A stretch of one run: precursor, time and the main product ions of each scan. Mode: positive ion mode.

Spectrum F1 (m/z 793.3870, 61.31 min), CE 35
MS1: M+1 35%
STRONG: 307.2388 323.2936 341.3541 359.3420 361.4081 415.4128 416.3314 433.4191 434.4461 451.1948 452.3544 469.1282 631.9556 729.7758

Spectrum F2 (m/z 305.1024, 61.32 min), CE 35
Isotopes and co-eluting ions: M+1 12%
STRONG: 202.9462

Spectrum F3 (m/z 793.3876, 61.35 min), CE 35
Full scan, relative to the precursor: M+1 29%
STRONG: 307.2039 308.2751 313.2196 349.4042 359.8345 433.3385 434.4000 451.3212 452.2424 469.2269 470.4708 614.3383 750.4999 775.3829

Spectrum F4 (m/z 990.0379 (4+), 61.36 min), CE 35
STRONG: 775.5245 860.2905 906.1621 909.8368 910.4734 1068.3364 1069.3896 1070.8383 1118.3922 1119.2494 1175.0542 1203.1270 1204.1156 1358.2775

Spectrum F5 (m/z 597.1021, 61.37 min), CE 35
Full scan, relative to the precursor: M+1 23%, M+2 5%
STRONG: 389.0625 433.0822 551.2919 552.5247 553.2849 578.6722 579.4539 | WEAK: 283.1840 293.3149 301.0372 340.7075 464.1672 506.9954 555.5814

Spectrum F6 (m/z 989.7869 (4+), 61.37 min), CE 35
STRONG: 860.5480 905.5468 909.7886 910.4581 1068.3284 1069.1632 1069.8938 1070.9552 1118.7368 1174.6731 1202.8163 1203.7098 1204.3621 1358.2379

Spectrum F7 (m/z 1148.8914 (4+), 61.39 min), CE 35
STRONG: 827.0369 876.7648 925.9753 926.6394 961.5227 962.2380 1335.1835 1335.8474 1370.3845 1371.0646 1419.6840 1420.3307 1469.9569 1609.2662

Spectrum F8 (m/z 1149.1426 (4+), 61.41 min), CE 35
STRONG: 770.5768 827.0621 876.4952 877.1305 926.1813 961.6926 1335.2714 1335.9528 1370.6964 1371.5306 1420.3748 1421.0725 1470.1945 1526.2313

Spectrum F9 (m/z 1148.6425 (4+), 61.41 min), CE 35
STRONG: 770.4175 818.1876 826.9819 876.4387 905.1112 926.0186 961.5072 1334.6173 1335.4487 1370.0919 1370.9597 1419.3660 1420.3057 1469.6202

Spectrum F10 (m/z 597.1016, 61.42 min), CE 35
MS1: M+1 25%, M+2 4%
STRONG: 283.3189 302.3446 389.2409 433.1952 465.3141 510.5342 511.3583 552.1649 553.2065 578.4750 579.4556 | WEAK: 435.2631 444.0473 587.4911

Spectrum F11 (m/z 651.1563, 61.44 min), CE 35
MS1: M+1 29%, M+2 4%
STRONG: 271.0723 272.1669 519.1613 520.1329 | WEAK: 475.1691 565.1002

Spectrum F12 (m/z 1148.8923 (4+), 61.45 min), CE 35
STRONG: 770.6274 827.1073 876.5073 925.9564 926.6385 961.6377 1334.8326 1335.6897 1370.9326 1419.5890 1420.5026 1470.0881 1526.2531 | WEAK: 877.2488

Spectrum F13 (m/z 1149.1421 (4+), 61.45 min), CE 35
STRONG: 770.5740 876.6708 925.8999 926.6743 961.7401 1334.6495 1335.3304 1335.9481 1370.7634 1371.5699 1420.3326 1421.1117 1469.7822 1470.6171

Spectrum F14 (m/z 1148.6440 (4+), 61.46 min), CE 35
STRONG: 826.8773 868.1521 876.5825 926.0835 961.4968 962.2677 1301.5557 1334.6156 1335.4454 1370.0865 1370.8668 1419.6215 1420.3638 1469.8792

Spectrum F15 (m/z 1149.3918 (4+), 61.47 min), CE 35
STRONG: 770.5563 827.1951 876.4683 877.1370 926.2039 961.7251 1335.1912 1336.0536 1370.7296 1371.3324 1420.2084 1420.9575 1469.8604 1470.6322

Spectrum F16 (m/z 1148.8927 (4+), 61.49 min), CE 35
STRONG: 826.9845 876.5388 926.0820 961.6073 1334.7050 1335.4808 1370.8870 1420.3246 1470.1511 1526.5000 1609.5896 | WEAK: 904.9478 1370.1307 1419.6996

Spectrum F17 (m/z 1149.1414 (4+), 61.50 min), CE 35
STRONG: 770.4266 826.9417 876.6741 926.2284 961.6626 1335.1539 1335.9249 1370.8485 1371.6121 1420.2471 1420.9744 1469.7909 1470.3969 1526.7056

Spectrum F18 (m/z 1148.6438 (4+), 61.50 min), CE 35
STRONG: 713.9563 770.6254 827.1609 876.4795 926.0836 926.6851 961.4462 1334.2755 1335.1545 1370.0614 1370.8761 1419.5018 1420.3776 1469.9166

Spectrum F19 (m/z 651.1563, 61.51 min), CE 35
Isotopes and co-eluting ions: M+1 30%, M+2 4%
STRONG: 271.0725 272.1184 519.1623 520.1218 | WEAK: 565.0274

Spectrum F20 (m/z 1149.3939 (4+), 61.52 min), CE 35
STRONG: 770.6041 827.1851 876.7362 926.2120 961.7073 1335.2769 1336.0756 1370.7203 1371.3563 1420.2847 1420.9893 1469.7665 1470.4165 1527.1299

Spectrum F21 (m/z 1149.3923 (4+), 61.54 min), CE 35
STRONG: 827.2395 876.6423 925.9581 926.6498 961.5424 962.2177 1335.2169 1335.9832 1371.0743 1420.2502 1421.0604 1470.0663 1526.5304 | WEAK: 1371.9159

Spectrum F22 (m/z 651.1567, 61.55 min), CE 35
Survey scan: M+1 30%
STRONG: 271.0743 272.0521 519.1148 520.1458 | WEAK: 565.1360

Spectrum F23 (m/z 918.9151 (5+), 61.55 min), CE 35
STRONG: 761.5236 818.0242 827.1882 867.4368 876.4911 926.1424 938.1631 939.2100 947.1672 961.7336 980.4592 1018.0447 1045.0693 1335.9934

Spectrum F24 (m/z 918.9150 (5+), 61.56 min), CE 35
STRONG: 818.1429 827.1790 867.4554 876.4351 890.8567 926.2366 939.0996 939.7224 947.6081 961.7642 980.9284 996.2407 1138.2809 1335.4904

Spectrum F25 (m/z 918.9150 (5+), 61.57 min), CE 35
STRONG: 687.1160 761.4686 827.0998 867.5468 876.5858 947.9769 952.4907 961.6694 1018.1512 1045.0144 1073.4443 1194.8167 1335.4534 1420.4026

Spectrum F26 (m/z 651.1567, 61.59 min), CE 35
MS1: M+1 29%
STRONG: 271.0951 519.1588 | WEAK: 433.1220 565.2186

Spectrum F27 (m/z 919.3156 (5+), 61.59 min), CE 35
STRONG: 687.5762 705.1744 761.6055 867.5872 876.7205 890.5534 939.3256 947.2332 961.4971 980.6754 1018.0791 1073.4026 1138.3176 1335.8547

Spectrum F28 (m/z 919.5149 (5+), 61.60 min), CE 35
STRONG: 687.5707 818.1060 867.5818 876.7305 938.9852 939.8292 947.4309 961.5865 980.3215 995.9838 1045.6561 1073.2502 1138.3837 1335.3322

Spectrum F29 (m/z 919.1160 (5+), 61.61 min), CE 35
STRONG: 648.5190 714.1305 827.3274 867.2903 876.5923 899.1099 926.0912 939.2211 947.2605 961.7244 980.4378 1017.7858 1138.3425 1335.3448

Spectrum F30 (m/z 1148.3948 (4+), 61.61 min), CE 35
STRONG: 770.5474 876.3909 925.9265 926.6935 961.4742 962.1359 1334.4266 1335.1014 1370.1266 1419.8597 1525.4510 | WEAK: 877.1512 904.9689 1419.1785

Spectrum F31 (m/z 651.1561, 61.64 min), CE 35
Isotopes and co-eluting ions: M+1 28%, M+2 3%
STRONG: 271.0776 519.2231 | WEAK: 433.1332 565.1639

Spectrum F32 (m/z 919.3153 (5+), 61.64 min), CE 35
STRONG: 687.6338 761.4815 770.4878 817.8323 827.3588 857.5439 876.3683 939.3130 959.9183 961.6351 980.0081 1017.9067 1335.3611 1420.4192

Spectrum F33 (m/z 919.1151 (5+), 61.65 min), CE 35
STRONG: 687.4545 761.3462 827.0851 867.3328 876.5410 890.6404 925.9462 961.4957 994.8085 995.8797 1045.2228 1073.2346 1137.7031 1335.3181

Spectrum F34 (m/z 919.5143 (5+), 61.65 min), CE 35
STRONG: 687.5922 818.1131 857.7281 867.7136 876.4614 890.7504 926.0180 939.3907 947.4444 961.7663 980.6935 1018.3294 1138.2194 1335.8883

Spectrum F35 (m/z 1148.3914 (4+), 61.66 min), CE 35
STRONG: 826.9728 867.9174 876.6293 904.8311 911.8875 926.0800 961.5369 1334.3278 1334.9923 1370.1545 1419.6320 1468.8539 1469.7513 1609.7333

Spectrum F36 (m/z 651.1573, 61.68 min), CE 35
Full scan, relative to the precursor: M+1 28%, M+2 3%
STRONG: 271.0805 519.1481 | WEAK: 433.1966 565.1805

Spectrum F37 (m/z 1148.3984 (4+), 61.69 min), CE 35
STRONG: 770.6132 809.3611 827.3765 876.7587 925.9763 961.6577 1334.4210 1335.2922 1370.1914 1371.1046 1419.3910 1420.0930 1469.3689 1525.7698

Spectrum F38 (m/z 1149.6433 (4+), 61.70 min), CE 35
STRONG: 827.2406 876.7994 926.2682 961.5543 962.2875 1335.7478 1336.5687 1370.7255 1371.5575 1420.7067 1421.5868 1470.3419 1471.1823 1527.5936

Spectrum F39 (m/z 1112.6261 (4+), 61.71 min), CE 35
STRONG: 648.3776 705.0299 1013.2802 1518.7820 1519.6115 | WEAK: 591.9463 639.5848 859.5895 1050.9175 1364.7988 1408.8679 1576.0443

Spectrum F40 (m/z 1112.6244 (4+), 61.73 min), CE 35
STRONG: 648.3103 704.9478 1013.4150 1364.7150 1518.9495 1519.6127 | WEAK: 592.0968 696.1219 859.5481 1050.8503 1408.8304 1575.9205

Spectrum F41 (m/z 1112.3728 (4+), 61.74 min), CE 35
STRONG: 648.3232 695.9250 704.9352 1050.3762 1518.7157 1519.3967 | WEAK: 591.8600 1012.7263 1013.3569 1051.0520 1188.8087 1364.0448 1364.8730 1408.9507

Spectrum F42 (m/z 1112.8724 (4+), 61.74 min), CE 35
STRONG: 648.5448 696.0912 705.0805 1013.4900 1365.0951 1408.8273 1519.4031 1520.0133 1576.1790 | WEAK: 591.8081 639.6132 859.6718 1051.0642 1486.9646

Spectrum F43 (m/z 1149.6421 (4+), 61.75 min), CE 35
STRONG: 827.6547 876.8348 926.2568 961.5314 962.2733 1335.7041 1336.5470 1370.7516 1371.3729 1372.0287 1420.7643 1421.6001 1470.2341 1471.2222

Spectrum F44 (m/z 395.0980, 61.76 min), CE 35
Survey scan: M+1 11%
STRONG: 146.9640 291.1617 377.3014 | WEAK: 118.9107 376.6660

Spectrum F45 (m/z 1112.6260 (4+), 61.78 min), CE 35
STRONG: 648.4758 704.9050 1013.3420 1519.0106 1519.6215 | WEAK: 705.5975 859.5651 1364.5883 1365.2310 1408.8601 1575.8352

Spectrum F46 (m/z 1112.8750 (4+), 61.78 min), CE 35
STRONG: 648.5278 705.0312 1013.4805 1408.7887 1519.3350 1519.9751 | WEAK: 592.0173 639.4369 696.1180 1051.2202 1295.7141 1364.7218 1365.3621 1576.1722

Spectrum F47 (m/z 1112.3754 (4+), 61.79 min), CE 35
STRONG: 648.3986 704.8083 1013.1975 1364.8204 1409.0833 1518.5455 1519.3704 | WEAK: 696.1456 705.5721 859.4174 1069.5800 1363.8031 1520.2659 1575.9368

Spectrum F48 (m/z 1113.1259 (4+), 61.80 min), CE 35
STRONG: 648.5836 704.9008 705.5027 1013.6881 1365.1123 1519.4025 1520.1193 1521.0319 | WEAK: 696.2028 859.7854 1051.3171 1408.7408 1409.8124 1576.5093

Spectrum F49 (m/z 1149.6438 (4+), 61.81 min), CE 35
STRONG: 827.2054 876.5358 877.1361 926.0698 926.7985 961.8298 962.7406 1335.7628 1336.5431 1371.1754 1371.9314 1420.6626 1421.3555 1470.2578

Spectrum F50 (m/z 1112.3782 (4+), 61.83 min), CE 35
STRONG: 648.4457 704.9293 1012.9048 1519.3369 | WEAK: 583.1600 859.7583 1364.0299 1364.8157 1409.0134 1518.2023

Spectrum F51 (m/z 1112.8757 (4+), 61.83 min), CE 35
STRONG: 648.5112 705.0911 1013.4409 1364.8236 1408.8292 1519.3184 1519.9663 | WEAK: 591.7034 859.7236 1051.1418 1365.5775 1409.9900 1486.6536 1576.2030

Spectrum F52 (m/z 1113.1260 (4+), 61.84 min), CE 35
STRONG: 648.5374 705.0882 1013.8628 1365.7484 1519.2794 1519.9215 1520.6403 1576.2618 | WEAK: 592.0437 639.7493 859.6844 1051.4116 1408.7770 1409.8732

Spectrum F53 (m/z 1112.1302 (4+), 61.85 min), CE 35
STRONG: 519.2733 704.8701 1363.7621 1518.5208 | WEAK: 634.6051 788.5823 817.3953 859.6259 939.1582 988.6951 1093.7275 1519.3717 1575.3572 1707.3206

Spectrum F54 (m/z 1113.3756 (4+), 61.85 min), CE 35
STRONG: 648.6118 705.1600 1014.1552 1519.7478 1520.6498 | WEAK: 592.1354 696.1957 706.0948 1013.5178 1365.1896 1366.0565 1408.8601 1409.8845 1576.7174

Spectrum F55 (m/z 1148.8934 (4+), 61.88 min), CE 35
STRONG: 770.6179 827.1766 876.6342 926.0537 961.5232 962.1914 1334.7523 1335.5764 1370.6669 1371.3447 1419.8414 1420.5436 1469.6997 1470.3787

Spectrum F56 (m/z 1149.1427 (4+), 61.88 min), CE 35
STRONG: 770.5355 827.1791 876.6671 926.2498 961.5264 962.1377 1335.2045 1335.8182 1370.7179 1371.4307 1420.6174 1470.0636 1526.7988 | WEAK: 912.1372

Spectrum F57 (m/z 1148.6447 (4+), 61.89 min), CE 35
STRONG: 770.5538 827.0789 876.5929 904.9481 925.9458 952.9996 961.7057 1334.3231 1335.3483 1369.9382 1370.8541 1419.6482 1420.4304 1469.6514

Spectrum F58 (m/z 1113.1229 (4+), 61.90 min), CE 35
STRONG: 648.7087 705.1697 1013.6947 1519.4399 1520.1649 1521.1246 | WEAK: 591.9961 706.1555 1051.4694 1365.0601 1365.8629 1408.7836 1409.8265 1576.7115

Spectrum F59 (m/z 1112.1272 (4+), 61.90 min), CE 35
STRONG: 648.2050 704.9220 705.6655 1012.7568 1182.6669 1364.0157 1518.3955 1519.0951 1574.8597 | WEAK: 639.7928 859.4863 935.4127 1621.7452 1632.7445

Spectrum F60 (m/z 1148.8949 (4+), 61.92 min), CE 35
STRONG: 770.4105 827.1154 876.5669 904.8735 925.9655 926.6672 961.7026 1335.2734 1335.8884 1370.8464 1371.6729 1420.4252 1469.7938 1470.4691

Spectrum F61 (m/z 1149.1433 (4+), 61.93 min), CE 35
STRONG: 826.9419 876.6968 905.3063 926.2260 961.5736 962.2308 1335.2096 1335.8096 1336.4889 1371.2330 1420.3336 1420.9780 1470.1654 1526.8706

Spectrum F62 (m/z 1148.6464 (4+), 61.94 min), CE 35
STRONG: 827.1382 876.4895 925.8423 961.6232 1334.5333 1335.3190 1370.8427 1420.4026 | WEAK: 770.6590 926.5044 1045.3577 1301.3208 1469.8738 1582.9185

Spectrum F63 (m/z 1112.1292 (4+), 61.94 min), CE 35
STRONG: 704.9564 1012.9073 1408.8566 1518.4531 1519.3060 | WEAK: 592.3333 639.6354 859.4004 860.2280 881.6858 1182.5503 1316.1482 1363.8121 1486.6302

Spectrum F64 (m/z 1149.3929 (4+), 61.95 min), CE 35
STRONG: 770.7087 827.6721 876.5253 877.2937 926.1831 961.5145 962.1989 1335.8199 1371.4927 1420.6913 1421.5209 1470.1995 1526.7292 | WEAK: 905.3010

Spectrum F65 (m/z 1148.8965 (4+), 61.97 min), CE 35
STRONG: 770.7963 827.0277 876.6818 925.9274 926.5327 961.6730 962.6759 1335.1954 1335.9336 1371.0303 1420.3098 1420.9277 1470.3187 1526.4960

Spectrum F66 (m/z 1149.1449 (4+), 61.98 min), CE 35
STRONG: 827.1891 876.9072 912.3038 925.9727 926.6661 961.5164 962.1932 1335.2191 1335.9009 1371.0809 1420.2894 1420.9032 1470.1339 1526.7816

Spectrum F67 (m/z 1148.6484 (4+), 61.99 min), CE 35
STRONG: 770.5386 827.0637 876.4825 905.0139 925.6906 961.6166 1137.3550 1334.4449 1335.5421 1369.9148 1370.7584 1419.6117 1470.1797 1525.7159

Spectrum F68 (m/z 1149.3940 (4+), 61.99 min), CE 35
STRONG: 770.6602 827.6285 876.4750 877.1534 926.3038 961.7561 1335.6403 1336.3951 1371.1603 1371.9169 1420.8041 1421.7172 1470.7228 1527.1689

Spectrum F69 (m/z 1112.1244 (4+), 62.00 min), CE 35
STRONG: 648.7219 705.2618 1014.1804 1519.4631 1520.5546 | WEAK: 706.1631 1366.1820

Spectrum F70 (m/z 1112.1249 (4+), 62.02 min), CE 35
STRONG: 648.6539 705.1378 1013.5822 1014.3269 1365.6400 1519.8116 1520.6187 | WEAK: 696.2114 706.1033 859.8206 1051.5685 1364.9425 1408.8059 1409.7865

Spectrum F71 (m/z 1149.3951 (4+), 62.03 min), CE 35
STRONG: 827.2052 876.4868 877.1619 926.2395 961.5785 962.2042 1335.7308 1336.5204 1370.7759 1371.5460 1420.9254 1470.1879 1471.0602 1526.8250

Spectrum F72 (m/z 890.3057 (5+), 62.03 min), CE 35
STRONG: 648.4227 696.1000 704.9814 1013.3019 1013.9637 1051.1733 | WEAK: 591.8107 649.0790 794.4932 823.6015 989.5500 1096.0815 1188.8752 1365.1526

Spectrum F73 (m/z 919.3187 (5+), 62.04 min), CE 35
STRONG: 686.5781 761.3998 827.0636 876.7922 890.6151 926.2115 939.2148 947.5516 961.7158 980.5561 996.0827 1074.1289 1138.1309 1159.2211

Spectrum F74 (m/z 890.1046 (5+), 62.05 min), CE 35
STRONG: 430.1369 519.2427 592.1278 648.2681 705.0561 861.1708 871.2467 1012.7304 1013.6171 1060.7876 1088.3502 1089.2759 1363.7416 | WEAK: 872.6443

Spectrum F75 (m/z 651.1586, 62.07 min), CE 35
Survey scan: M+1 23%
STRONG: 271.1048 519.1617 | WEAK: 433.1519 565.2313

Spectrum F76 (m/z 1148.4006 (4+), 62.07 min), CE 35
STRONG: 528.3289 707.0620 827.0669 905.1194 917.1450 926.4644 927.1080 961.6753 1104.7561 1302.4601 1334.4662 1370.2617 1468.8015 1525.2986

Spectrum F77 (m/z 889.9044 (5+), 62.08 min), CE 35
STRONG: 705.1057 1012.6719 1013.6162 1014.3086 1051.1597 | WEAK: 591.6487 648.5178 706.0817 738.3103 823.5367 871.7749 989.8524 1089.2573 1365.6351

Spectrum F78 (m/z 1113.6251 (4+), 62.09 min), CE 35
STRONG: 648.7175 705.2567 706.1502 1014.2504 1365.1963 1366.1405 1519.7924 1520.4723 1521.1425 | WEAK: 859.8973 1051.6550 1408.8699 1409.8907 1577.5486

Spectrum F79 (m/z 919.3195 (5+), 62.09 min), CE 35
STRONG: 704.8618 714.4394 744.0607 761.2308 817.8765 827.2313 867.4959 876.6198 939.2952 961.7964 980.4233 1018.1353 1044.7509 1073.6416

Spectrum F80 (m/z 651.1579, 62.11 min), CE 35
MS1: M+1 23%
STRONG: 271.1092 519.1484 | WEAK: 433.1732 475.1591 565.1816

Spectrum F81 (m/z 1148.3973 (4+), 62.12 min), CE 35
STRONG: 589.9980 709.2412 770.5688 869.6785 908.2543 925.4485 961.5393 1133.9873 1137.0918 1334.4335 1369.8900 1419.3654 1469.5391 1503.6384

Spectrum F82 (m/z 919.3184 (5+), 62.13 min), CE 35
STRONG: 641.8365 744.2744 761.3645 770.6873 826.9077 857.6561 867.6346 876.7014 947.6475 961.5955 1013.2501 1045.3130 1138.0327 1335.3436

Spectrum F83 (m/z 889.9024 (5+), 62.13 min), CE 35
STRONG: 648.4832 705.0583 738.0406 1012.8074 1013.6114 1051.1802 | WEAK: 592.1809 639.7230 674.0417 695.9655 794.8115 1016.0059 1046.2478 1088.3856

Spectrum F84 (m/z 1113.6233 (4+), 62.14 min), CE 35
STRONG: 705.2867 1520.5516 | WEAK: 648.3776 649.1028 706.1617 1013.8353 1014.5331 1365.1895 1366.0836 1519.4567 1576.7008

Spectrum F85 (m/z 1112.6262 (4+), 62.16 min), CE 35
STRONG: 591.7351 648.6899 704.9112 1013.5316 1519.3639 1520.0732 | WEAK: 660.3778 705.6382 723.1790 990.1132 999.4755 1036.2666 1094.5101 1188.9049

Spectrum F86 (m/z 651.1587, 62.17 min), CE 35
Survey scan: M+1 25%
STRONG: 271.0840 519.1201 | WEAK: 433.1788 565.1340

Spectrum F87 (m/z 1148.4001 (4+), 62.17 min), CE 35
STRONG: 730.1218 791.3034 820.0375 826.9783 876.5212 905.2701 926.3597 953.4525 961.7484 1334.3468 1369.7690 1419.7611 1468.9539 1494.0570

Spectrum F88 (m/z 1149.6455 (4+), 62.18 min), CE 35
STRONG: 827.3086 876.7822 926.3407 961.5797 962.2891 1335.6802 1336.5076 1370.7965 1371.3973 1372.0790 1420.7577 1421.6760 1470.6017 1527.6038

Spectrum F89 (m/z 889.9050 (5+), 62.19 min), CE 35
STRONG: 648.5146 705.0806 738.0565 1013.0254 1013.7414 1051.5354 | WEAK: 591.9929 696.0360 794.5171 989.8729 991.7341 1046.3726 1088.9319 1365.2656

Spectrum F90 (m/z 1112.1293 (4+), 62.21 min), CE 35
STRONG: 648.2889 704.8853 1013.5844 1365.5548 1408.6775 1519.1094 1519.7996 1576.4156 | WEAK: 583.4821 649.0309 687.6836 1051.5193 1188.6410 1433.9645

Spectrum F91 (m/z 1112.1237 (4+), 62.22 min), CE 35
STRONG: 648.3372 705.2070 1013.9634 1365.4855 1519.7377 1520.6095 | WEAK: 648.9854 1408.7787 1576.0026 1576.9906

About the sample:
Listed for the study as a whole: Petroselinum crispum, blank sample
Acquired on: LTQ-FT (Thermo Fisher Scientific)
This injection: organism: Petroselinum crispum; treatment: cultivation shelf grown, 34S labeled; tissue: shoot; cultivar: Paramount
Data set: LC-MS analysis of parsley
